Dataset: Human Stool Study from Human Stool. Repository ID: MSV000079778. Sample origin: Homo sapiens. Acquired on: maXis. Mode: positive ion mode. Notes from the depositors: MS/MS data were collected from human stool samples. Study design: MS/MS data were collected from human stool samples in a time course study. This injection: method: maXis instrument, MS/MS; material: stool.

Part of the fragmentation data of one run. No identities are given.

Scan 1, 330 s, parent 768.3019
Peak m/z|Relative intensity
155.070|432
180.103|427
301.120|997
302.120|348
311.138|578
434.175|640
625.191|390
724.337|999
725.328|828
750.267|532

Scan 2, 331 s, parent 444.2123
Peak m/z|Relative intensity
128.069|124
161.132|103
255.211|74
273.220|164
311.101|208
383.295|82
428.159|80
428.314|341
429.153|69
430.331|999

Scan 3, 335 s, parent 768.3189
Peak m/z|Relative intensity
155.071|415
180.102|586
301.116|999
311.135|580
434.171|476
466.195|375
585.189|337
625.188|548
724.335|487
750.285|370

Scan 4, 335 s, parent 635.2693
Peak m/z|Relative intensity
120.077|186
166.084|229
180.100|286
261.115|188
492.170|216
576.295|190
585.229|253
586.227|194
603.244|999
617.254|224

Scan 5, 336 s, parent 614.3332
Peak m/z|Relative intensity
180.100|410
281.227|278
456.345|506
457.354|211
474.357|999
475.364|321
516.366|259
534.380|500
535.379|206
614.335|356

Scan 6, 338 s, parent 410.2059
Peak m/z|Relative intensity
180.101|163
206.034|110
211.121|111
211.144|108
240.120|105
267.112|999
268.119|496
269.123|199
285.123|770
286.130|690

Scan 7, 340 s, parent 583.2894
Peak m/z|Relative intensity
126.090|34
130.062|34
180.099|67
301.150|43
329.105|44
448.110|49
459.215|999
460.219|301
461.216|54
583.290|307

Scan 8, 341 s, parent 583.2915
Peak m/z|Relative intensity
180.102|157
238.082|55
277.118|55
295.145|55
430.106|80
448.116|92
459.215|999
460.218|339
461.227|91
583.288|516

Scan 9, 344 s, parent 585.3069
Peak m/z|Relative intensity
126.090|19
180.098|23
293.129|78
294.132|20
343.165|26
459.215|141
460.222|383
461.226|113
583.287|27
585.306|999

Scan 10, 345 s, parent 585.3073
Peak m/z|Relative intensity
126.091|24
166.085|27
180.100|27
293.128|94
343.164|26
459.215|156
460.223|454
461.224|117
462.232|22
585.307|999

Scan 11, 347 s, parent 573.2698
Peak m/z|Relative intensity
130.065|964
261.065|440
279.075|794
319.130|290
426.200|373
428.158|171
444.213|999
445.215|365
553.244|255
571.253|586

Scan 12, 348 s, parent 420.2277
Peak m/z|Relative intensity
126.091|49
235.122|40
236.126|35
294.137|103
295.144|999
296.147|156
297.149|39
384.060|90
403.070|38
420.228|51

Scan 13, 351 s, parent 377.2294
Peak m/z|Relative intensity
120.080|69
155.065|68
163.113|65
168.103|64
180.098|133
238.110|77
240.126|94
261.183|191
359.216|133
377.229|999

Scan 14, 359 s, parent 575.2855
Peak m/z|Relative intensity
130.066|478
140.070|688
148.076|809
180.101|382
287.137|999
289.153|709
434.208|419
435.213|621
556.093|379
575.290|450

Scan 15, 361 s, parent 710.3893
Peak m/z|Relative intensity
180.102|125
286.105|81
293.130|121
407.088|73
460.223|79
585.306|383
586.306|176
692.264|84
708.376|126
710.390|999

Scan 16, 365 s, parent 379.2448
Peak m/z|Relative intensity
109.029|172
126.089|279
130.067|200
182.049|185
240.095|154
250.109|179
263.198|240
349.174|160
361.234|222
379.243|999

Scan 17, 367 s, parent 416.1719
Peak m/z|Relative intensity
117.057|570
130.065|232
255.086|256
301.139|141
314.178|161
356.108|206
370.127|284
371.137|981
372.141|340
416.175|999

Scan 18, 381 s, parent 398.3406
Peak m/z|Relative intensity
135.077|31
157.098|33
180.103|53
227.111|31
252.094|33
255.113|34
337.152|34
339.126|44
382.203|33
398.341|999

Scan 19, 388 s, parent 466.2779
Peak m/z|Relative intensity
131.083|131
145.095|124
162.056|253
180.064|999
218.120|122
262.142|138
280.152|346
301.153|420
302.152|146
412.286|132

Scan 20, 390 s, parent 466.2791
Peak m/z|Relative intensity
136.040|185
137.059|145
151.114|155
162.056|235
180.065|999
181.070|184
187.145|155
264.160|172
280.153|291
301.150|204

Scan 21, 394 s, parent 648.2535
Peak m/z|Relative intensity
149.095|306
155.071|229
180.102|400
358.093|645
378.162|248
440.066|233
506.163|202
523.167|999
524.178|481
648.254|458

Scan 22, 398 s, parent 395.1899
Peak m/z|Relative intensity
133.101|619
145.103|608
155.070|915
221.137|481
234.094|491
317.086|587
337.112|513
357.246|518
377.114|602
378.170|999

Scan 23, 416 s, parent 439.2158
Peak m/z|Relative intensity
162.132|110
183.111|116
239.179|112
243.148|999
244.152|292
257.161|153
365.205|111
405.181|364
420.191|210
423.191|190

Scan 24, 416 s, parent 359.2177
Peak m/z|Relative intensity
119.084|138
147.111|123
162.055|218
178.088|139
186.099|145
222.114|144
241.057|152
243.120|129
253.131|138
359.218|999

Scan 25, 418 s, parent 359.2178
Peak m/z|Relative intensity
107.050|127
109.077|127
161.131|239
188.123|134
208.081|136
232.105|133
241.126|133
280.073|141
341.195|145
359.220|999

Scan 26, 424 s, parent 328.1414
Peak m/z|Relative intensity
208.098|454
215.108|242
221.105|254
229.105|464
238.110|999
239.114|237
245.121|519
257.122|507
268.118|861
298.131|402

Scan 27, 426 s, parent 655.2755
Peak m/z|Relative intensity
137.064|84
147.048|103
161.096|94
216.075|71
267.088|76
371.117|91
473.132|77
592.249|83
653.268|93
655.278|999

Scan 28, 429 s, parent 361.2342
Peak m/z|Relative intensity
93.074|86
121.988|87
162.056|106
187.150|114
245.042|88
246.991|84
270.241|82
346.241|88
359.219|105
361.234|999

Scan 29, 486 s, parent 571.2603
Peak m/z|Relative intensity
95.049|215
107.091|306
127.041|249
141.049|263
155.070|999
173.082|267
173.131|233
276.128|274
518.344|202
568.323|213

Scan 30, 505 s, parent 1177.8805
Peak m/z|Relative intensity
155.070|212
173.079|108
339.266|102
357.278|999
358.281|319
359.285|47
375.287|216
376.290|68
785.591|106
786.590|63

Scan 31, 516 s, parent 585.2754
Peak m/z|Relative intensity
125.058|142
130.086|147
141.055|128
155.069|999
166.092|145
365.269|165
431.254|169
449.249|127
458.328|186
565.615|187

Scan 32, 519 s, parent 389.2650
Peak m/z|Relative intensity
109.104|113
128.983|94
146.103|123
147.118|136
149.100|90
163.075|90
188.177|101
201.163|92
387.250|92
389.263|999

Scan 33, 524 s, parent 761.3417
Peak m/z|Relative intensity
129.102|163
141.054|145
143.066|173
155.068|999
156.068|189
159.065|122
173.080|224
191.088|118
301.184|132
346.153|147

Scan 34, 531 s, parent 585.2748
Peak m/z|Relative intensity
99.042|395
155.069|999
156.075|151
173.079|498
205.112|218
272.182|156
565.350|154
569.203|184
583.347|144
583.384|193

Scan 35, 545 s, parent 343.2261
Peak m/z|Relative intensity
97.986|110
127.079|114
143.086|120
149.052|112
159.080|107
167.142|117
182.068|129
248.084|114
287.147|117
343.224|999

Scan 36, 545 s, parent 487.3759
Peak m/z|Relative intensity
119.088|64
128.067|62
157.104|65
187.146|96
196.063|140
205.157|68
372.252|72
423.329|61
485.323|84
487.376|999

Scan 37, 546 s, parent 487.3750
Peak m/z|Relative intensity
121.100|113
161.135|123
165.090|121
178.049|138
189.133|116
196.062|222
201.124|106
372.251|107
485.325|183
487.377|999

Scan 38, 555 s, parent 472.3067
Peak m/z|Relative intensity
134.059|136
160.039|332
165.091|71
178.049|714
179.051|77
196.060|999
197.066|92
372.248|138
454.297|128
472.305|342

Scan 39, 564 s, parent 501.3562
Peak m/z|Relative intensity
147.117|85
159.125|69
162.052|74
207.142|76
261.149|69
319.164|73
337.276|83
480.289|85
499.378|152
501.359|999

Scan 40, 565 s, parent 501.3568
Peak m/z|Relative intensity
106.070|94
133.103|104
169.098|92
175.145|78
180.068|101
204.146|75
445.259|90
499.341|108
499.375|236
501.356|999

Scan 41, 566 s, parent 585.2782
Peak m/z|Relative intensity
99.047|227
137.061|248
145.103|224
155.070|999
156.080|262
162.055|280
173.084|193
293.209|248
345.240|235
416.199|201

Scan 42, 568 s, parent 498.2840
Peak m/z|Relative intensity
131.081|594
143.065|477
147.115|424
159.117|428
162.055|560
165.092|659
173.125|454
180.064|999
201.132|500
462.257|575

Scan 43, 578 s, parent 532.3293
Peak m/z|Relative intensity
148.041|62
150.055|77
174.056|89
242.116|132
243.122|69
260.127|102
354.247|220
355.243|113
372.256|999
373.257|311

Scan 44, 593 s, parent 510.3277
Peak m/z|Relative intensity
135.119|533
147.116|706
159.119|489
163.115|999
185.132|630
218.082|492
341.286|603
492.315|527
493.272|653
494.336|905

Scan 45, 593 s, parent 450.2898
Peak m/z|Relative intensity
135.035|377
135.078|212
137.061|504
153.041|244
164.039|209
192.066|210
396.263|293
414.272|231
414.341|212
432.280|999

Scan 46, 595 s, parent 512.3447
Peak m/z|Relative intensity
135.118|254
136.040|438
147.119|276
149.134|333
154.051|273
177.130|349
236.094|496
341.288|515
494.333|633
512.344|999

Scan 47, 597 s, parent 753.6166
Peak m/z|Relative intensity
135.119|85
149.135|165
163.150|94
177.166|102
195.141|164
263.206|107
323.280|144
341.289|202
359.302|999
360.304|250

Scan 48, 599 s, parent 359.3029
Peak m/z|Relative intensity
107.088|362
109.103|403
121.104|478
133.103|285
135.119|999
149.135|768
163.151|467
177.166|257
195.142|252
359.301|306

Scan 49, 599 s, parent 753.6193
Peak m/z|Relative intensity
135.120|108
149.135|165
163.152|112
195.142|132
209.158|110
249.189|97
323.280|130
341.290|176
359.303|999
360.305|275

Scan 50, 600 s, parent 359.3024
Peak m/z|Relative intensity
107.088|490
109.104|499
121.104|679
133.103|348
135.119|999
147.120|324
149.135|813
163.151|588
195.141|386
359.301|420

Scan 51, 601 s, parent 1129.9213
Peak m/z|Relative intensity
155.073|51
195.141|54
223.173|79
249.187|73
323.280|73
336.223|48
341.290|202
359.302|999
360.304|359
361.306|57

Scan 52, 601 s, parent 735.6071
Peak m/z|Relative intensity
135.117|102
149.134|118
177.163|98
323.279|288
341.288|254
358.206|999
359.136|129
359.212|147
359.301|607
360.302|232

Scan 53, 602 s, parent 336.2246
Peak m/z|Relative intensity
108.046|215
110.063|115
136.042|999
137.045|82
154.053|67
183.177|49
234.118|57
318.212|305
319.216|70
336.224|257

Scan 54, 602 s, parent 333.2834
Peak m/z|Relative intensity
95.087|66
108.046|285
109.103|42
110.061|92
136.042|999
154.053|92
164.037|53
183.175|64
206.083|44
318.211|291

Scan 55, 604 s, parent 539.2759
Peak m/z|Relative intensity
113.066|41
157.111|44
165.092|65
167.099|43
344.063|45
480.263|103
500.285|45
501.288|86
519.303|80
539.277|999

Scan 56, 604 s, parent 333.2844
Peak m/z|Relative intensity
108.047|149
109.103|67
110.061|87
136.042|999
154.052|92
183.179|110
220.102|54
292.233|108
318.211|330
331.224|42

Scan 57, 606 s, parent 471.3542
Peak m/z|Relative intensity
137.133|157
160.043|169
165.094|168
175.152|145
178.057|165
196.065|157
224.134|140
353.208|163
413.218|180
471.354|999

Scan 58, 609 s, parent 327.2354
Peak m/z|Relative intensity
95.094|170
107.089|161
110.112|240
177.129|237
186.227|301
208.080|215
275.161|181
279.198|148
325.225|237
327.236|999

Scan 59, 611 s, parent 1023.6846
Peak m/z|Relative intensity
154.053|52
323.278|86
341.291|197
342.295|75
494.337|999
495.341|380
496.342|80
512.346|696
513.350|288
514.354|40

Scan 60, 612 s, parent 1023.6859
Peak m/z|Relative intensity
155.075|74
323.280|54
341.291|154
342.295|69
494.337|999
494.399|42
495.341|331
496.343|114
512.346|881
513.351|261

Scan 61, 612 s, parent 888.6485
Peak m/z|Relative intensity
323.280|96
341.290|248
342.296|66
494.337|999
495.339|344
496.340|95
512.347|351
513.352|92
514.354|52

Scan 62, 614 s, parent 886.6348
Peak m/z|Relative intensity
236.098|34
323.279|77
324.281|32
341.291|210
342.292|67
494.337|999
495.340|304
496.343|68
512.346|278
513.350|89

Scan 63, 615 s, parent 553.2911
Peak m/z|Relative intensity
148.041|68
166.049|106
481.272|78
509.269|125
515.293|84
516.306|77
533.312|206
535.285|93
551.365|328
553.293|999

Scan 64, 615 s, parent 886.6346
Peak m/z|Relative intensity
155.073|43
323.279|99
341.291|155
342.293|41
412.258|42
494.335|999
495.338|375
496.349|47
512.350|257
513.346|78

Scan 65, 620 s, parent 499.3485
Peak m/z|Relative intensity
173.134|26
317.250|26
335.260|352
336.264|89
480.331|40
481.336|222
482.342|92
483.348|33
497.334|48
499.347|999

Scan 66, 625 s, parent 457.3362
Peak m/z|Relative intensity
137.099|69
149.100|34
165.094|999
166.097|106
457.333|128

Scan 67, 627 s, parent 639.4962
Peak m/z|Relative intensity
321.215|189
337.273|114
339.225|819
340.230|207
343.232|109
357.236|999
358.241|226
375.246|383
376.249|156
639.495|169

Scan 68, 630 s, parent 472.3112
Peak m/z|Relative intensity
134.061|122
160.042|315
165.095|246
178.053|530
196.063|999
197.065|107
220.063|128
354.247|127
372.260|133
472.312|314

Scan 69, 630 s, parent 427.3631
Peak m/z|Relative intensity
95.084|40
137.098|114
151.077|57
163.075|42
165.093|999
166.095|152
205.124|120
321.213|62
339.223|112
357.236|69

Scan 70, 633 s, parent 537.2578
Peak m/z|Relative intensity
339.221|51
447.218|36
463.214|48
477.225|45
478.240|71
479.245|39
519.239|32
521.258|38
535.279|190
537.255|999

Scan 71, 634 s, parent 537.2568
Peak m/z|Relative intensity
147.092|32
339.225|31
381.220|31
435.262|39
465.228|38
477.228|55
478.241|71
503.302|33
535.277|140
537.256|999

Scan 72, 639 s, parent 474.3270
Peak m/z|Relative intensity
132.046|40
134.061|93
135.031|47
153.044|53
160.041|373
161.049|32
178.052|607
179.054|78
196.063|999
197.066|146

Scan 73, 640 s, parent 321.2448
Peak m/z|Relative intensity
113.061|137
145.103|164
155.141|129
157.108|163
173.138|123
202.172|162
257.233|150
287.241|165
305.247|130
321.243|999

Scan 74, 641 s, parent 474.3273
Peak m/z|Relative intensity
104.050|38
132.046|120
134.062|115
153.044|62
160.040|414
161.046|40
178.052|659
179.055|84
196.062|999
197.066|81

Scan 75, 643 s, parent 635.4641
Peak m/z|Relative intensity
321.239|403
327.235|208
328.233|250
335.129|190
337.209|795
355.220|999
356.222|264
373.231|682
374.233|164
635.460|367

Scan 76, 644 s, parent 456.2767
Peak m/z|Relative intensity
159.972|77
160.038|93
165.092|144
178.053|122
179.073|67
355.216|124
435.493|74
438.264|612
439.273|173
456.277|999

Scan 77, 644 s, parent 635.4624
Peak m/z|Relative intensity
321.242|514
327.232|220
328.234|285
337.211|559
338.216|150
355.219|999
356.222|182
373.229|232
633.427|143
635.465|338

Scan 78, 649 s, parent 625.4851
Peak m/z|Relative intensity
321.241|391
322.245|62
327.232|999
328.235|250
329.237|101
351.958|54
540.015|83
541.012|68
622.039|326
623.038|162

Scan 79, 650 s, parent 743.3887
Peak m/z|Relative intensity
155.073|126
321.245|126
339.147|188
343.145|174
357.158|198
441.261|119
447.248|102
471.333|138
725.363|114
743.390|999

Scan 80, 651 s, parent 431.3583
Peak m/z|Relative intensity
136.040|194
151.077|999
152.081|116
154.052|82
191.108|87
203.109|47
205.125|47
217.124|49
221.118|92
231.142|48

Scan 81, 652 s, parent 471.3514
Peak m/z|Relative intensity
105.070|118
132.045|115
153.042|98
160.042|284
178.052|700
196.062|999
197.069|80
203.141|82
321.277|128
471.351|629

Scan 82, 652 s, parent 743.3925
Peak m/z|Relative intensity
173.125|90
313.134|92
322.248|100
325.130|115
326.128|88
343.139|215
355.174|94
441.250|93
478.689|95
743.393|999

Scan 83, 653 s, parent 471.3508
Peak m/z|Relative intensity
132.046|125
134.064|79
152.035|95
160.042|245
165.091|77
175.148|81
178.053|526
196.063|851
321.281|210
471.350|999

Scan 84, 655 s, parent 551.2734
Peak m/z|Relative intensity
449.245|109
451.253|146
495.287|191
496.289|143
508.259|154
523.281|591
524.281|273
533.308|157
549.397|115
551.274|999

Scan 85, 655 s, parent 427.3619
Peak m/z|Relative intensity
107.087|128
147.118|86
149.099|97
151.078|999
157.104|87
165.094|281
177.093|191
191.107|83
205.123|70
293.284|101

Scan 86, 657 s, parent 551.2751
Peak m/z|Relative intensity
107.089|168
185.100|161
275.044|161
327.232|170
451.248|228
495.285|233
508.249|223
523.276|499
524.289|203
551.273|999

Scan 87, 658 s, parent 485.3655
Peak m/z|Relative intensity
139.058|164
185.006|158
190.066|174
266.114|162
289.236|170
321.289|315
364.281|158
423.151|158
483.350|622
485.365|999

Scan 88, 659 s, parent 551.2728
Peak m/z|Relative intensity
422.272|167
451.254|173
477.240|281
495.281|364
496.275|183
508.244|167
515.291|261
523.281|402
524.282|466
551.273|999

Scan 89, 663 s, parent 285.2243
Peak m/z|Relative intensity
50.995|105
95.092|116
119.087|112
133.104|134
145.103|173
147.118|214
201.133|235
210.124|119
211.151|162
285.225|999

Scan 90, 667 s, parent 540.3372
Peak m/z|Relative intensity
123.080|206
136.043|179
151.078|999
152.082|273
167.150|156
191.105|181
250.105|199
266.141|154
390.270|351
391.262|190

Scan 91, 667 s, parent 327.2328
Peak m/z|Relative intensity
91.902|144
131.091|131
151.062|133
162.145|137
199.110|139
215.110|122
240.897|142
244.890|139
325.216|141
327.233|999

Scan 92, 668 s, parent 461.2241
Peak m/z|Relative intensity
109.066|239
109.102|220
165.092|999
165.119|220
185.012|192
187.150|169
191.110|367
205.126|173
307.130|199
459.282|184

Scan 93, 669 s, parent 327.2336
Peak m/z|Relative intensity
102.102|130
147.115|173
195.177|134
210.038|118
226.046|180
229.105|120
230.169|117
285.119|168
325.238|153
327.237|999

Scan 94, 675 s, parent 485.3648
Peak m/z|Relative intensity
95.044|93
123.118|85
299.129|84
319.262|92
321.274|79
345.103|80
359.199|88
402.258|86
483.354|85
485.366|999

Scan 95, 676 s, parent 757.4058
Peak m/z|Relative intensity
111.085|58
251.094|82
339.143|194
357.153|196
358.163|72
371.176|81
441.253|96
484.365|53
670.363|53
757.405|999

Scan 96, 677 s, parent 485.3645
Peak m/z|Relative intensity
95.090|84
165.089|101
185.119|87
209.986|74
321.282|82
347.245|91
360.224|77
427.178|80
483.344|77
485.363|999

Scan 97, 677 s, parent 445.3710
Peak m/z|Relative intensity
137.098|113
149.097|96
165.093|999
166.095|113
177.093|90
193.085|47
203.108|186
205.122|61
217.122|50
443.334|65

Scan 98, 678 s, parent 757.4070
Peak m/z|Relative intensity
125.061|104
195.104|198
339.146|386
357.150|291
442.243|98
443.263|120
585.261|145
704.354|99
755.469|90
757.408|999

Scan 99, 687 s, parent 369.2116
Peak m/z|Relative intensity
118.983|182
144.959|191
159.124|147
174.996|349
197.010|169
234.999|193
253.013|141
327.234|275
343.267|140
369.207|999

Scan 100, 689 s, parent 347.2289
Peak m/z|Relative intensity
105.002|999
105.020|261
114.067|156
115.021|253
133.033|989
134.035|142
143.019|768
184.867|156
202.083|200
287.241|160

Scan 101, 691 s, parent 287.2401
Peak m/z|Relative intensity
119.086|455
135.117|537
147.120|313
149.132|344
161.130|513
171.119|440
213.167|404
229.163|342
285.223|416
287.238|999

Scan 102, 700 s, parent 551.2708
Peak m/z|Relative intensity
165.092|121
421.205|68
451.254|72
464.216|80
523.272|325
524.279|162
525.278|74
541.377|67
549.256|115
551.270|999

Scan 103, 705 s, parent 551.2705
Peak m/z|Relative intensity
432.077|94
461.192|113
462.256|88
490.240|113
505.276|108
521.256|132
523.279|322
524.269|223
549.257|999
551.269|858

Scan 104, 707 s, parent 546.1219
Peak m/z|Relative intensity
276.922|248
421.143|261
492.085|368
508.076|258
510.095|999
511.090|302
522.271|333
528.110|496
529.113|380
546.119|245

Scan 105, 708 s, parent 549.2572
Peak m/z|Relative intensity
349.080|111
463.213|120
492.086|200
510.098|255
511.109|119
521.256|220
523.274|205
528.115|115
529.108|124
549.256|999

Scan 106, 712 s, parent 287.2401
Peak m/z|Relative intensity
93.067|232
133.103|276
135.081|308
161.096|218
161.136|270
203.039|218
203.143|223
269.224|223
285.227|326
287.240|999

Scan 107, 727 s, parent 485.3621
Peak m/z|Relative intensity
148.043|114
278.084|108
359.211|102
382.264|126
416.885|111
428.157|100
442.532|108
466.349|151
483.352|163
485.367|999

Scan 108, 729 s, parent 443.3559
Peak m/z|Relative intensity
137.097|67
149.098|999
150.098|123
165.094|232
177.093|56
200.124|56
203.110|114
219.134|63
396.150|57
427.354|58

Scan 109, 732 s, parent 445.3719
Peak m/z|Relative intensity
149.098|999
149.131|121
150.101|217
154.109|107
162.066|91
163.111|116
165.093|446
203.101|91
219.139|113
427.357|129

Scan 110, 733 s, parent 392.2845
Peak m/z|Relative intensity
108.046|165
110.062|96
136.040|999
137.044|97
154.053|117
239.239|75
348.297|51
374.272|335
376.271|58
392.284|577

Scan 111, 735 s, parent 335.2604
Peak m/z|Relative intensity
91.056|98
148.837|88
149.008|94
149.028|241
149.070|106
159.009|106
165.989|88
283.099|101
333.212|119
335.259|999

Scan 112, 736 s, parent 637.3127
Peak m/z|Relative intensity
147.118|151
239.046|130
327.232|213
335.257|148
337.028|538
393.090|338
525.187|442
581.252|999
582.251|359
637.311|270

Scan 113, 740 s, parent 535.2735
Peak m/z|Relative intensity
271.059|77
283.276|72
314.033|59
468.220|83
476.238|64
476.271|80
492.189|60
506.242|81
507.277|71
535.277|999

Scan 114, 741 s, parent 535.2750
Peak m/z|Relative intensity
267.942|42
282.968|43
283.265|60
311.230|43
312.989|42
335.249|45
395.083|75
507.280|58
533.377|40
535.275|999

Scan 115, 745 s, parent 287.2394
Peak m/z|Relative intensity
135.082|226
147.119|316
159.113|219
173.134|226
185.134|357
212.881|222
213.172|215
215.891|236
285.226|289
287.240|999

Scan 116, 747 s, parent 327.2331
Peak m/z|Relative intensity
115.968|188
118.059|132
165.122|165
192.874|227
215.895|118
234.910|109
235.898|142
238.878|225
270.117|117
327.232|999

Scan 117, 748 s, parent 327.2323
Peak m/z|Relative intensity
115.964|121
175.148|117
194.877|108
202.880|94
210.893|143
220.873|227
228.909|104
233.903|207
243.886|98
327.232|999

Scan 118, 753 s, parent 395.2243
Peak m/z|Relative intensity
116.974|375
158.995|606
170.997|470
173.011|999
174.993|627
181.053|362
185.011|405
189.009|633
199.028|352
313.169|336
